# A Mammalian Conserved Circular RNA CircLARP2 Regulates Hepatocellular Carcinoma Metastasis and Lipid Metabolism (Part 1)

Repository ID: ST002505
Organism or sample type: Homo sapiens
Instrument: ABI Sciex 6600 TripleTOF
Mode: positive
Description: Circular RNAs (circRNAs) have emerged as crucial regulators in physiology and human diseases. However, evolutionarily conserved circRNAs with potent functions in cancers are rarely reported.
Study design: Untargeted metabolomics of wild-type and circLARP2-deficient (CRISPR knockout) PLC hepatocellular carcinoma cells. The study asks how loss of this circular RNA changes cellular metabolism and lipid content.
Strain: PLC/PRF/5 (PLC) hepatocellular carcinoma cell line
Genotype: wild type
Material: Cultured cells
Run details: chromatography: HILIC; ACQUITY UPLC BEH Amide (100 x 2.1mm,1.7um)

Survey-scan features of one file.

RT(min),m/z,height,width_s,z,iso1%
3.38,549.486,1.9e4,6,1,35
3.38,204.122,1.4e4,5,1,11
3.38,160.075,9.9e3,4,1,13
3.38,231.113,7.3e3,5,1,14
3.38,570.374,7.1e3,4,1,20
3.38,512.334,5.1e3,4,1,26
3.38,186.111,4.2e3,6,-,-
3.38,563.496,2.5e3,5,1,55
3.38,86.096,2.4e3,7,-,-
3.39,231.110,6.3e3,7,-,-
3.39,259.108,6.0e3,5,-,-
3.39,229.027,3.9e3,5,-,-
3.42,170.116,1.6e4,5,1,10
3.42,142.122,4.8e3,6,-,-
3.42,152.106,2.8e3,5,-,-
3.42,125.095,2.3e3,6,-,-
3.43,352.130,3.5e3,4,-,-
3.43,274.199,2.5e3,6,-,-
3.46,605.063,5.8e3,13,-,-
3.46,234.097,2.7e3,11,-,-
3.47,194.080,5.1e3,3,-,-
3.47,91.053,2.3e3,3,-,-
3.48,377.144,1.0e4,4,1,22
3.48,187.086,7.6e3,4,-,-
3.48,146.060,7.1e3,4,-,-
3.48,132.079,6.8e3,4,-,-
3.48,170.060,6.5e3,3,-,-
3.48,118.064,5.5e3,3,-,-
3.48,144.079,4.4e3,3,-,-
3.48,117.057,3.1e3,3,-,-
3.48,115.053,2.7e3,4,-,-
3.51,226.090,8.5e3,6,-,-
3.52,148.114,2.0e4,4,1,7
3.52,245.181,7.2e3,3,-,-
3.52,660.059,4.2e3,7,-,-
3.52,329.148,3.4e3,4,-,-
3.53,60.080,1.5e4,3,-,-
3.53,103.789,1.4e4,4,-,-
3.53,380.171,4.5e3,5,-,-
3.53,190.124,4.0e3,4,-,-
3.53,227.092,2.7e3,3,-,-
3.53,225.094,2.4e3,5,-,-
3.53,419.550,3.6e3,18,-,-
3.53,221.073,3.1e3,3,-,-
3.53,739.565,2.6e3,16,-,-
3.53,189.139,2.3e3,3,-,-
3.54,605.058,1.3e4,5,1,39
3.54,445.055,4.0e3,14,-,-
3.54,497.055,3.9e3,8,-,-
3.54,495.063,3.3e3,3,-,-
3.54,712.065,2.6e3,14,-,-
3.54,1196.090,2.4e3,5,-,-
3.54,1192.086,2.3e3,3,-,-
3.55,220.083,4.1e3,6,-,-
3.56,222.079,8.9e3,3,-,-
3.56,174.076,8.3e3,3,-,-
3.56,176.073,6.7e3,3,-,-
3.57,204.069,2.9e3,5,-,-
3.59,263.104,1.2e4,6,1,30
3.59,269.087,7.6e3,11,1,13
3.59,307.045,5.5e3,8,1,16
3.59,231.077,2.9e3,4,-,-
3.59,414.297,2.8e3,4,1,40
3.59,132.100,2.6e3,4,-,-
3.59,119.034,2.4e3,6,-,-
3.59,291.067,2.4e3,4,-,-
3.60,260.185,1.8e4,5,1,17
3.60,263.106,1.1e4,4,-,-
3.60,307.042,5.8e3,6,1,16
3.60,128.106,4.0e3,4,-,-
3.60,132.102,3.0e3,6,-,-
3.61,346.128,3.5e3,4,1,24
3.62,605.062,1.7e4,12,-,-
3.62,607.057,1.6e4,15,-,-
3.62,713.064,1.5e4,10,-,-
3.62,711.069,1.2e4,15,-,-
3.62,715.062,1.1e4,13,-,-
3.62,609.056,9.2e3,16,1,14
3.62,660.060,9.0e3,11,-,-
3.62,658.063,8.5e3,14,-,-
3.62,603.062,8.3e3,15,-,-
3.62,499.053,7.5e3,12,-,-
3.62,552.057,7.1e3,12,-,-
3.62,717.060,6.7e3,11,1,9
3.62,662.057,6.6e3,10,-,-
3.62,497.057,6.0e3,10,-,-
3.62,501.056,5.8e3,15,-,-
3.62,554.052,5.6e3,10,-,-
3.62,709.069,5.3e3,15,-,-
3.62,201.159,5.3e3,3,-,-
3.62,550.059,5.1e3,15,-,-
3.62,656.065,4.5e3,15,-,-
3.62,556.051,3.1e3,15,-,-
3.62,444.055,3.1e3,17,-,-
3.62,664.054,2.9e3,14,-,-
3.62,328.134,2.6e3,4,-,-
3.62,503.048,2.5e3,10,-,-
3.64,60.056,2.4e3,3,-,-
3.65,247.074,6.4e3,4,1,11
3.65,229.063,2.5e3,4,-,-
